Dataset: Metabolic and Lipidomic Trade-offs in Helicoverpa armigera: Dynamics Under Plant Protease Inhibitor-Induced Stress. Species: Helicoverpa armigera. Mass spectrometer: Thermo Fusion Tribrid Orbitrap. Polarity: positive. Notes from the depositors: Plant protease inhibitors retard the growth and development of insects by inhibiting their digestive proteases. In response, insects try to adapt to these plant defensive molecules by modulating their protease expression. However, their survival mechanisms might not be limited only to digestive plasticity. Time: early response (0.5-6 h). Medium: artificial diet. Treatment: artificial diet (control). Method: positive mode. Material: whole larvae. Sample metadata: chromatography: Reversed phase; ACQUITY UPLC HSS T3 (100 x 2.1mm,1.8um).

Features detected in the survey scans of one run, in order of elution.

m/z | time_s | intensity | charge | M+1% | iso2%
326.240 | 150 | 1.7e5 | - | - | -
1028.612 | 150 | 1.6e5 | - | - | -
1030.597 | 150 | 1.3e5 | 2 | 89 | -
826.524 | 150 | 1.1e5 | - | - | -
279.647 | 150 | 9.9e4 | - | - | -
606.340 | 152 | 3.2e5 | - | - | -
545.330 | 152 | 1.5e5 | - | - | -
722.505 | 152 | 1.5e5 | - | - | -
1027.671 | 152 | 1.3e5 | - | - | -
502.319 | 152 | 1.1e5 | - | - | -
366.336 | 152 | 7.0e4 | - | - | -
342.264 | 154 | 2.0e5 | - | - | -
466.292 | 154 | 1.9e5 | - | - | -
461.285 | 154 | 1.7e5 | - | - | -
305.268 | 154 | 1.7e5 | - | - | -
482.369 | 154 | 1.6e5 | - | - | -
996.607 | 154 | 1.3e5 | - | - | -
1077.629 | 154 | 1.1e5 | - | - | -
675.446 | 154 | 1.0e5 | - | - | -
291.232 | 154 | 9.8e4 | - | - | -
1022.615 | 154 | 8.6e4 | - | - | -
506.289 | 156 | 1.1e5 | - | - | -
1051.623 | 157 | 2.0e5 | 2 | 127 | -
972.602 | 157 | 1.6e5 | 1 | 61 | -
678.479 | 157 | 1.5e5 | - | - | -
498.283 | 157 | 1.0e5 | - | - | -
845.537 | 157 | 7.5e4 | - | - | -
849.669 | 159 | 8.4e5 | 1 | 62 | 19
1041.590 | 159 | 5.6e5 | 1 | 53 | 24
547.358 | 159 | 2.2e5 | - | - | -
546.279 | 159 | 1.7e5 | 1 | 37 | -
511.304 | 159 | 1.6e5 | - | - | -
438.342 | 159 | 1.5e5 | - | - | -
542.345 | 159 | 1.4e5 | - | - | -
520.409 | 159 | 1.2e5 | - | - | -
520.422 | 159 | 1.2e5 | - | - | -
999.542 | 159 | 9.1e4 | - | - | -
1009.574 | 159 | 8.4e4 | - | - | -
1023.566 | 159 | 5.5e4 | - | - | -
840.573 | 161 | 6.9e5 | 1 | 53 | 11
610.309 | 161 | 5.9e5 | 1 | 29 | -
307.227 | 161 | 5.8e5 | 1 | 20 | -
914.610 | 161 | 4.9e5 | 1 | 49 | 14
330.325 | 161 | 3.3e5 | - | - | -
330.352 | 161 | 1.6e5 | - | - | -
584.227 | 161 | 9.7e4 | - | - | -
791.956 | 161 | 9.6e4 | - | - | -
330.317 | 161 | 8.3e4 | - | - | -
394.316 | 161 | 7.8e4 | - | - | -
412.342 | 161 | 7.2e4 | - | - | -
1050.594 | 161 | 7.1e4 | - | - | -
886.615 | 161 | 6.5e4 | - | - | -
296.230 | 161 | 6.1e4 | - | - | -
355.284 | 163 | 9.1e5 | 1 | 28 | -
373.295 | 163 | 1.4e5 | - | - | -
530.321 | 163 | 1.3e5 | - | - | -
453.270 | 163 | 1.3e5 | - | - | -
520.283 | 163 | 1.2e5 | - | - | -
568.337 | 163 | 9.1e4 | - | - | -
600.280 | 163 | 8.5e4 | - | - | -
315.156 | 163 | 6.9e4 | - | - | -
372.347 | 163 | 5.5e4 | - | - | -
363.193 | 163 | 5.4e4 | - | - | -
423.275 | 163 | 5.1e4 | - | - | -
317.209 | 163 | 5.0e4 | - | - | -
418.353 | 163 | 4.8e4 | - | - | -
546.355 | 165 | 7.0e5 | - | - | -
522.256 | 165 | 3.8e5 | - | - | -
590.427 | 165 | 1.7e5 | - | - | -
590.244 | 165 | 1.4e5 | - | - | -
275.200 | 165 | 1.3e5 | - | - | -
377.290 | 165 | 7.3e4 | - | - | -
1021.524 | 165 | 6.5e4 | - | - | -
816.628 | 165 | 6.4e4 | - | - | -
330.359 | 165 | 6.2e4 | - | - | -
504.307 | 165 | 5.5e4 | - | - | -
719.471 | 165 | 5.0e4 | - | - | -
539.320 | 166 | 4.5e5 | 1 | 28 | -
507.272 | 166 | 3.4e5 | - | - | -
411.251 | 166 | 3.4e5 | 1 | 24 | -
531.335 | 166 | 2.5e5 | 1 | 33 | -
486.293 | 166 | 2.2e5 | - | - | -
634.453 | 166 | 1.8e5 | - | - | -
1058.652 | 166 | 1.6e5 | 1 | 77 | 23
397.306 | 166 | 1.3e5 | - | - | -
518.340 | 166 | 1.1e5 | - | - | -
658.232 | 166 | 7.3e4 | - | - | -
329.209 | 166 | 6.6e4 | - | - | -
579.293 | 166 | 6.5e4 | - | - | -
419.288 | 166 | 6.0e4 | - | - | -
746.285 | 166 | 5.8e4 | - | - | -
303.308 | 166 | 5.4e4 | - | - | -
322.274 | 166 | 5.3e4 | - | - | -
489.304 | 166 | 4.6e4 | - | - | -
509.279 | 168 | 3.6e5 | 1 | 34 | -
534.364 | 168 | 2.0e5 | 1 | 32 | -
319.224 | 168 | 1.7e5 | - | - | -
352.318 | 168 | 1.1e5 | - | - | -
555.293 | 168 | 1.0e5 | - | - | -
349.235 | 168 | 6.3e4 | - | - | -
530.347 | 168 | 5.0e4 | - | - | -
632.455 | 168 | 4.4e4 | - | - | -
532.355 | 170 | 5.5e5 | 1 | 38 | -
506.420 | 170 | 3.1e5 | 1 | 36 | -
379.248 | 170 | 2.3e5 | 1 | 24 | -
401.230 | 170 | 2.0e5 | - | - | -
860.540 | 170 | 1.6e5 | 1 | 63 | -
546.400 | 170 | 1.4e5 | - | - | -
316.285 | 170 | 1.3e5 | 1 | 29 | -
678.297 | 170 | 1.0e5 | - | - | -
417.204 | 170 | 7.2e4 | - | - | -
423.285 | 170 | 6.5e4 | - | - | -
261.221 | 170 | 5.9e4 | - | - | -
805.515 | 170 | 5.5e4 | - | - | -
284.331 | 172 | 9.9e5 | 1 | 21 | -
353.266 | 172 | 4.5e5 | 1 | 20 | -
326.378 | 172 | 3.3e5 | 1 | 27 | -
533.341 | 172 | 6.9e4 | - | - | -
525.253 | 172 | 5.3e4 | - | - | -
499.326 | 172 | 4.7e4 | - | - | -
299.258 | 172 | 4.3e4 | - | - | -
279.232 | 173 | 5.4e5 | 1 | 25 | -
297.242 | 173 | 3.9e5 | 1 | 22 | -
341.206 | 173 | 1.4e5 | - | - | -
272.258 | 173 | 1.3e5 | - | - | -
502.373 | 173 | 1.2e5 | - | - | -
577.367 | 173 | 4.6e4 | - | - | -
328.284 | 175 | 9.2e5 | 1 | 24 | -
300.326 | 175 | 3.4e5 | 1 | 20 | -
836.539 | 175 | 3.3e5 | 1 | 40 | -
995.607 | 175 | 3.2e5 | 1 | 36 | -
534.354 | 175 | 2.8e5 | 1 | 25 | -
890.610 | 175 | 1.3e5 | 1 | 69 | -
896.562 | 175 | 8.2e4 | 1 | 63 | -
789.988 | 175 | 8.0e4 | 1 | 57 | -
281.247 | 175 | 6.6e4 | - | - | -
570.458 | 175 | 6.3e4 | - | - | -
1005.614 | 175 | 5.4e4 | - | - | -
866.516 | 175 | 5.1e4 | - | - | -
805.643 | 175 | 5.1e4 | - | - | -
779.955 | 175 | 4.3e4 | - | - | -
496.319 | 177 | 9.5e5 | 1 | 35 | -
1037.654 | 177 | 7.1e5 | 1 | 52 | -
374.259 | 177 | 7.0e5 | 1 | 30 | -
973.626 | 177 | 6.3e5 | 1 | 47 | 16
496.368 | 177 | 2.9e5 | 1 | 18 | -
496.374 | 177 | 2.1e5 | 1 | 26 | -
313.274 | 177 | 1.8e5 | 1 | 26 | -
327.337 | 177 | 1.7e5 | 1 | 26 | -
654.297 | 177 | 1.6e5 | 1 | 29 | -
496.306 | 177 | 1.3e5 | - | - | -
825.669 | 177 | 1.3e5 | 1 | 61 | -
580.292 | 177 | 1.2e5 | 1 | 41 | -
926.621 | 177 | 9.5e4 | 1 | 52 | -
982.630 | 177 | 9.3e4 | 1 | 69 | -
848.599 | 177 | 8.1e4 | - | - | -
925.097 | 177 | 7.5e4 | - | - | -
497.370 | 177 | 6.1e4 | - | - | -
768.457 | 177 | 5.7e4 | - | - | -
400.378 | 179 | 8.9e5 | 1 | 25 | -
478.329 | 179 | 5.3e5 | 1 | 31 | -
303.216 | 179 | 4.2e5 | 1 | 14 | -
765.988 | 179 | 3.3e5 | 2 | 83 | -
777.988 | 179 | 2.8e5 | 2 | 91 | -
497.321 | 179 | 2.8e5 | - | - | -
325.198 | 179 | 2.2e5 | - | - | -
781.643 | 179 | 2.0e5 | 1 | 35 | -
497.364 | 179 | 1.5e5 | - | - | -
949.627 | 179 | 8.8e4 | - | - | -
648.280 | 179 | 7.6e4 | - | - | -
641.498 | 179 | 7.3e4 | - | - | -
1029.628 | 179 | 6.5e4 | - | - | -
651.446 | 179 | 6.5e4 | - | - | -
540.377 | 179 | 6.3e4 | - | - | -
971.608 | 179 | 6.1e4 | - | - | -
1016.628 | 179 | 5.2e4 | - | - | -
401.262 | 179 | 4.5e4 | - | - | -
586.309 | 181 | 9.1e5 | 1 | 24 | 5
851.685 | 181 | 2.3e5 | 1 | 51 | -
1017.590 | 181 | 2.3e5 | 1 | 95 | -
437.266 | 181 | 1.9e5 | - | - | -
493.077 | 181 | 1.3e5 | - | - | -
499.636 | 181 | 1.3e5 | - | - | -
1081.642 | 181 | 1.2e5 | 1 | 52 | -
476.275 | 181 | 1.2e5 | - | - | -
576.280 | 181 | 1.2e5 | - | - | -
458.348 | 181 | 1.1e5 | - | - | -
722.284 | 181 | 1.0e5 | - | - | -
414.321 | 181 | 9.0e4 | - | - | -
515.314 | 181 | 8.7e4 | 2 | 51 | -
1105.642 | 181 | 8.4e4 | - | - | -
602.283 | 181 | 8.3e4 | - | - | -
614.484 | 181 | 8.2e4 | - | - | -
1034.652 | 181 | 8.0e4 | 1 | 57 | -
603.300 | 181 | 7.9e4 | - | - | -
518.342 | 181 | 7.6e4 | - | - | -
526.431 | 181 | 6.4e4 | - | - | -
656.473 | 181 | 5.2e4 | - | - | -
558.400 | 181 | 5.1e4 | - | - | -
948.603 | 181 | 4.8e4 | - | - | -
342.264 | 182 | 2.3e5 | 1 | 17 | -
298.347 | 182 | 9.9e4 | - | - | -
716.267 | 182 | 5.8e4 | - | - | -
1002.606 | 184 | 1.1e5 | 1 | 56 | 72
746.563 | 184 | 6.6e4 | - | - | -
459.248 | 184 | 5.4e4 | - | - | -
640.479 | 184 | 5.0e4 | - | - | -
445.288 | 184 | 4.9e4 | - | - | -
453.270 | 184 | 4.6e4 | - | - | -
701.460 | 184 | 4.4e4 | - | - | -
347.219 | 186 | 2.6e5 | 1 | 25 | -
399.358 | 186 | 1.2e5 | 1 | 35 | -
638.463 | 186 | 1.0e5 | - | - | -
902.622 | 186 | 9.6e4 | 1 | 55 | -
539.241 | 186 | 8.3e4 | 1 | 45 | -
924.603 | 186 | 7.8e4 | - | - | -
501.285 | 186 | 6.6e4 | - | - | -
851.524 | 186 | 5.7e4 | - | - | -
378.334 | 186 | 5.7e4 | - | - | -
402.358 | 188 | 3.0e5 | 1 | 21 | -
523.267 | 188 | 2.5e5 | - | - | -
351.250 | 188 | 2.3e5 | 1 | 24 | -
370.295 | 188 | 1.3e5 | - | - | -
356.339 | 188 | 9.2e4 | - | - | -
288.922 | 188 | 9.1e4 | - | - | -
372.347 | 188 | 8.8e4 | - | - | -
421.340 | 188 | 7.7e4 | - | - | -
1157.130 | 188 | 7.4e4 | - | - | -
868.531 | 188 | 6.6e4 | 1 | 43 | -
645.498 | 188 | 4.9e4 | - | - | -
717.455 | 188 | 4.6e4 | - | - | -
507.272 | 190 | 8.1e5 | 1 | 33 | -
399.272 | 190 | 2.4e5 | - | - | -
429.270 | 190 | 2.3e5 | - | - | -
852.537 | 190 | 2.0e5 | - | - | -
427.201 | 190 | 1.2e5 | - | - | -
524.249 | 190 | 1.1e5 | 1 | 36 | -
530.348 | 190 | 1.0e5 | - | - | -
331.224 | 190 | 9.3e4 | - | - | -
497.257 | 190 | 8.0e4 | - | - | -
776.573 | 190 | 7.1e4 | - | - | -
423.262 | 190 | 6.9e4 | - | - | -
405.219 | 191 | 2.7e5 | - | - | -
373.193 | 191 | 2.6e5 | 1 | 18 | -
342.373 | 193 | 6.3e5 | 1 | 16 | -
830.555 | 193 | 6.2e5 | 1 | 64 | -
840.573 | 193 | 4.8e5 | - | - | -
841.576 | 193 | 4.5e5 | - | - | -
600.469 | 193 | 3.8e5 | - | - | -
1000.644 | 193 | 3.5e5 | - | - | -
496.361 | 193 | 3.5e5 | - | - | -
1063.671 | 193 | 3.4e5 | 1 | 52 | -
1008.646 | 193 | 2.2e5 | - | - | -
680.312 | 193 | 2.0e5 | - | - | -
557.444 | 193 | 1.8e5 | - | - | -
1157.632 | 193 | 1.6e5 | - | - | -
792.003 | 195 | 5.4e5 | 2 | 110 | -
928.636 | 195 | 4.8e5 | 1 | 45 | -
1133.673 | 195 | 4.8e5 | 1 | 48 | -
1100.180 | 195 | 3.1e5 | - | - | -
877.700 | 195 | 2.9e5 | 1 | 40 | -
522.306 | 195 | 2.9e5 | - | - | -
1052.677 | 195 | 2.6e5 | 2 | 150 | -
828.510 | 195 | 2.1e5 | - | - | -
840.008 | 195 | 2.0e5 | - | - | -
522.412 | 195 | 2.0e5 | - | - | -
1021.621 | 195 | 1.9e5 | 1 | 62 | -
688.521 | 195 | 1.7e5 | - | - | -
353.196 | 195 | 8.7e4 | - | - | -
1066.187 | 197 | 9.7e5 | 1 | 24 | -
522.319 | 197 | 8.6e5 | 1 | 40 | -
522.399 | 197 | 5.3e5 | - | - | -
541.328 | 197 | 3.2e5 | - | - | -
1082.663 | 197 | 2.0e5 | - | - | -
802.003 | 197 | 2.0e5 | - | - | -
419.256 | 197 | 1.8e5 | - | - | -
795.481 | 197 | 1.5e5 | - | - | -
566.394 | 197 | 1.3e5 | - | - | -
523.381 | 199 | 6.5e5 | - | - | -
1054.690 | 199 | 6.4e5 | 2 | 92 | -
1044.662 | 199 | 6.2e5 | 2 | 171 | -
328.321 | 199 | 3.9e5 | 1 | 30 | -
999.641 | 199 | 3.2e5 | - | - | -
606.309 | 199 | 2.5e5 | - | - | -
353.352 | 199 | 2.0e5 | - | - | -
1033.668 | 199 | 1.7e5 | 2 | 123 | -
1086.638 | 199 | 1.1e5 | 2 | 75 | -
1031.654 | 199 | 1.1e5 | 2 | 182 | -
523.335 | 200 | 1.1e6 | - | - | -
975.641 | 200 | 6.3e5 | 1 | 61 | 22
1055.653 | 200 | 5.0e5 | 1 | 66 | -
344.316 | 200 | 3.4e5 | - | - | -
1024.140 | 200 | 3.3e5 | - | - | -
839.506 | 200 | 2.4e5 | - | - | -
520.305 | 200 | 1.6e5 | - | - | -
480.335 | 200 | 1.2e5 | - | - | -
1013.606 | 200 | 9.8e4 | - | - | -
525.913 | 202 | 5.9e5 | - | - | -
518.835 | 202 | 5.8e5 | - | - | -
1034.629 | 202 | 3.4e5 | 2 | 81 | -
846.549 | 202 | 2.6e5 | - | - | -
794.979 | 202 | 2.5e5 | - | - | -
997.623 | 202 | 2.5e5 | - | - | -
783.988 | 202 | 1.8e5 | 2 | 96 | -
522.421 | 202 | 1.5e5 | - | - | -
1053.648 | 202 | 1.5e5 | - | - | -
562.308 | 202 | 1.4e5 | - | - | -
791.970 | 202 | 1.3e5 | - | - | -
878.575 | 202 | 1.3e5 | - | - | -
1039.610 | 202 | 1.1e5 | - | - | -
293.247 | 204 | 5.7e5 | 1 | 23 | -
312.326 | 204 | 4.5e5 | - | - | -
981.592 | 204 | 3.6e5 | 1 | 55 | -
1046.122 | 204 | 2.7e5 | 2 | 201 | -
1053.147 | 204 | 2.5e5 | - | - | -
644.495 | 204 | 1.9e5 | - | - | -
313.329 | 204 | 1.8e5 | - | - | -
346.331 | 204 | 1.6e5 | - | - | -
1057.157 | 204 | 1.5e5 | - | - | -
645.497 | 204 | 1.4e5 | - | - | -
933.594 | 204 | 9.5e4 | - | - | -
544.839 | 206 | 1.5e5 | - | - | -
358.331 | 206 | 1.2e5 | - | - | -
1025.144 | 206 | 1.2e5 | - | - | -
1003.117 | 206 | 1.1e5 | - | - | -
398.233 | 206 | 8.7e4 | - | - | -
1045.621 | 207 | 8.4e5 | 1 | 65 | 21
428.373 | 207 | 7.9e4 | - | - | -
844.604 | 209 | 1.6e5 | 1 | 56 | -
601.472 | 209 | 1.0e5 | - | - | -
586.243 | 209 | 9.6e4 | - | - | -
1031.703 | 209 | 4.6e4 | - | - | -
444.368 | 211 | 7.6e5 | 1 | 36 | -
556.442 | 211 | 3.2e5 | 1 | 32 | -
870.619 | 211 | 1.6e5 | - | - | -
562.319 | 211 | 7.4e4 | - | - | -
1044.618 | 211 | 6.5e4 | - | - | -
543.326 | 211 | 6.4e4 | - | - | -
828.539 | 213 | 5.1e5 | 1 | 68 | -
954.653 | 213 | 3.8e5 | 1 | 52 | 19
850.521 | 213 | 2.1e5 | 1 | 38 | -
344.352 | 213 | 1.9e5 | - | - | -
544.362 | 213 | 1.6e5 | - | - | -
354.300 | 213 | 1.3e5 | - | - | -
525.276 | 213 | 1.0e5 | - | - | -
448.339 | 213 | 9.3e4 | - | - | -
259.205 | 213 | 9.3e4 | - | - | -
353.280 | 213 | 8.6e4 | - | - | -
680.480 | 213 | 8.3e4 | - | - | -
742.283 | 213 | 6.9e4 | - | - | -
520.330 | 213 | 6.9e4 | - | - | -
674.296 | 213 | 6.8e4 | - | - | -
302.305 | 213 | 6.3e4 | - | - | -
337.274 | 213 | 5.8e4 | - | - | -
1114.611 | 213 | 5.7e4 | - | - | -
455.286 | 215 | 1.9e5 | - | - | -
347.198 | 215 | 1.5e5 | - | - | -
449.278 | 215 | 1.2e5 | - | - | -
593.263 | 215 | 6.7e4 | - | - | -
843.617 | 215 | 6.6e4 | - | - | -
654.230 | 215 | 6.2e4 | - | - | -
445.288 | 215 | 5.8e4 | - | - | -
394.295 | 215 | 5.7e4 | - | - | -
326.342 | 215 | 5.3e4 | - | - | -
1040.611 | 215 | 4.8e4 | - | - | -
1047.153 | 216 | 3.6e5 | 2 | 66 | -
890.623 | 216 | 1.8e5 | 1 | 56 | -
608.356 | 216 | 6.1e4 | - | - | -
932.670 | 216 | 5.4e4 | - | - | -
512.415 | 218 | 4.5e5 | 1 | 23 | -
964.592 | 218 | 3.2e5 | 1 | 57 | 19
980.623 | 218 | 1.9e5 | 1 | 58 | -
291.232 | 218 | 1.8e5 | - | - | -
1002.605 | 218 | 1.6e5 | 1 | 80 | -
910.640 | 218 | 1.2e5 | 1 | 62 | -
816.510 | 218 | 1.1e5 | - | - | -
917.586 | 218 | 1.0e5 | - | - | -
918.590 | 218 | 1.0e5 | - | - | -
1037.122 | 218 | 9.9e4 | 2 | 67 | -
485.306 | 218 | 9.1e4 | - | - | -
912.605 | 218 | 8.0e4 | - | - | -
343.376 | 218 | 7.7e4 | - | - | -
614.330 | 218 | 7.6e4 | - | - | -
335.185 | 218 | 7.0e4 | - | - | -
994.638 | 218 | 6.8e4 | - | - | -
1029.122 | 218 | 6.3e4 | - | - | -
286.274 | 218 | 5.3e4 | - | - | -
518.340 | 218 | 4.7e4 | - | - | -
991.555 | 220 | 7.5e5 | 1 | 73 | 25
351.180 | 220 | 4.9e5 | 1 | 21 | -
1007.529 | 220 | 4.3e5 | 1 | 66 | 31
986.599 | 220 | 3.8e5 | 1 | 63 | 24
467.279 | 220 | 3.4e5 | 1 | 31 | -
462.298 | 220 | 2.7e5 | 1 | 31 | -
641.399 | 220 | 1.9e5 | 1 | 41 | -
1044.593 | 220 | 1.7e5 | 1 | 57 | -
573.390 | 220 | 1.7e5 | 1 | 38 | -
815.507 | 220 | 1.2e5 | - | - | -
1032.655 | 220 | 1.2e5 | 1 | 49 | -
1069.719 | 220 | 8.7e4 | - | - | -
